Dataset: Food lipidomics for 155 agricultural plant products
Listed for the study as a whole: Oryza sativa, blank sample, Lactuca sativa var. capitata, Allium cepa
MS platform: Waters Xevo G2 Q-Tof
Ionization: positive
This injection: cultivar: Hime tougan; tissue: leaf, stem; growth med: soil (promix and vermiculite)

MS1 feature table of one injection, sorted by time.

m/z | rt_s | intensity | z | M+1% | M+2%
300.2913 | 141 | 4.4e2 | - | - | -
702.4629 | 141 | 4.1e2 | - | - | -
589.2443 | 141 | 3.6e2 | - | - | -
1165.0020 | 142 | 1.0e3 | - | - | -
616.4048 | 142 | 9.0e2 | - | - | -
1083.5424 | 142 | 7.2e2 | 1 | 69 | -
620.4218 | 143 | 3.1e2 | - | - | -
188.9575 | 144 | 7.8e2 | - | - | -
219.1741 | 144 | 3.3e2 | - | - | -
385.1312 | 145 | 1.3e3 | - | - | -
171.1485 | 145 | 7.2e2 | - | - | -
581.4022 | 145 | 6.5e2 | - | - | -
167.1099 | 145 | 5.4e2 | - | - | -
169.1377 | 145 | 4.3e2 | - | - | -
391.2697 | 145 | 4.2e2 | - | - | -
660.4100 | 145 | 4.2e2 | - | - | -
1153.9939 | 146 | 7.3e2 | - | - | -
623.4063 | 147 | 1.5e3 | 1 | 26 | -
354.3375 | 147 | 3.7e2 | - | - | -
361.2513 | 148 | 3.4e2 | - | - | -
1078.5404 | 149 | 1.4e3 | - | - | -
1083.2130 | 149 | 8.2e2 | - | - | -
149.0222 | 149 | 7.8e2 | - | - | -
1083.8800 | 149 | 4.1e2 | - | - | -
282.2811 | 150 | 1.6e3 | - | - | -
171.1525 | 150 | 6.6e2 | - | - | -
285.2220 | 150 | 3.2e2 | - | - | -
271.2763 | 152 | 8.4e2 | - | - | -
1082.8537 | 152 | 6.7e2 | - | - | -
643.4548 | 152 | 3.3e2 | - | - | -
618.4098 | 153 | 8.1e2 | - | - | -
600.3289 | 153 | 6.5e2 | - | - | -
749.4698 | 153 | 3.6e2 | - | - | -
624.4135 | 153 | 3.3e2 | - | - | -
688.4824 | 153 | 3.3e2 | - | - | -
271.2829 | 153 | 3.2e2 | - | - | -
547.3921 | 154 | 1.4e3 | 1 | 38 | -
840.5378 | 154 | 9.2e2 | - | - | -
509.3564 | 154 | 8.5e2 | - | - | -
301.2148 | 154 | 4.6e2 | - | - | -
825.5556 | 154 | 4.6e2 | - | - | -
678.4702 | 154 | 4.4e2 | - | - | -
491.3504 | 156 | 1.3e3 | - | - | -
581.3937 | 156 | 1.2e3 | - | - | -
1078.8808 | 156 | 1.1e3 | - | - | -
659.4708 | 156 | 9.2e2 | 1 | 34 | -
568.4165 | 156 | 8.4e2 | - | - | -
582.4106 | 156 | 6.5e2 | - | - | -
840.5266 | 156 | 4.1e2 | - | - | -
265.2537 | 156 | 3.9e2 | - | - | -
415.2947 | 157 | 1.6e3 | - | - | -
1077.5424 | 157 | 1.0e3 | - | - | -
619.4247 | 157 | 7.9e2 | - | - | -
568.4239 | 157 | 7.3e2 | - | - | -
149.0219 | 157 | 5.3e2 | - | - | -
379.2843 | 157 | 4.3e2 | - | - | -
183.1425 | 157 | 3.8e2 | - | - | -
840.5646 | 157 | 3.4e2 | - | - | -
270.2771 | 158 | 1.6e3 | - | - | -
418.7711 | 158 | 1.4e3 | - | - | -
787.4920 | 158 | 1.2e3 | - | - | -
170.1240 | 158 | 7.3e2 | - | - | -
409.7666 | 158 | 4.7e2 | - | - | -
427.7790 | 159 | 1.2e3 | - | - | -
618.4219 | 159 | 1.1e3 | - | - | -
824.5459 | 159 | 1.0e3 | - | - | -
778.5020 | 159 | 6.4e2 | - | - | -
823.5515 | 159 | 5.5e2 | - | - | -
616.4072 | 159 | 3.4e2 | - | - | -
147.9316 | 159 | 1.1e3 | - | - | -
830.5235 | 159 | 3.5e2 | - | - | -
190.9612 | 161 | 7.5e2 | - | - | -
566.4092 | 161 | 1.1e3 | - | - | -
271.2723 | 161 | 6.7e2 | - | - | -
509.3622 | 163 | 1.6e3 | - | - | -
155.1051 | 163 | 4.4e2 | - | - | -
600.2794 | 163 | 3.9e2 | - | - | -
601.6865 | 163 | 3.7e2 | - | - | -
688.4935 | 163 | 3.4e2 | - | - | -
991.5598 | 164 | 9.4e2 | 1 | 90 | -
602.2941 | 164 | 8.7e2 | - | - | -
193.1585 | 164 | 7.9e2 | - | - | -
175.1522 | 164 | 5.7e2 | - | - | -
643.4578 | 164 | 4.7e2 | - | - | -
808.5602 | 164 | 3.2e2 | - | - | -
975.5713 | 165 | 7.3e2 | - | - | -
773.5208 | 165 | 6.4e2 | - | - | -
183.1512 | 165 | 5.1e2 | - | - | -
149.0260 | 165 | 4.4e2 | - | - | -
222.1497 | 165 | 3.3e2 | - | - | -
805.5333 | 166 | 7.8e2 | - | - | -
171.1481 | 166 | 7.4e2 | - | - | -
199.1732 | 166 | 3.4e2 | - | - | -
804.5417 | 167 | 1.7e3 | - | - | -
328.3193 | 167 | 5.1e2 | - | - | -
582.4136 | 167 | 5.1e2 | - | - | -
810.5219 | 168 | 8.7e2 | - | - | -
568.5839 | 168 | 6.8e2 | - | - | -
520.3588 | 170 | 4.0e2 | - | - | -
412.2916 | 170 | 3.8e2 | - | - | -
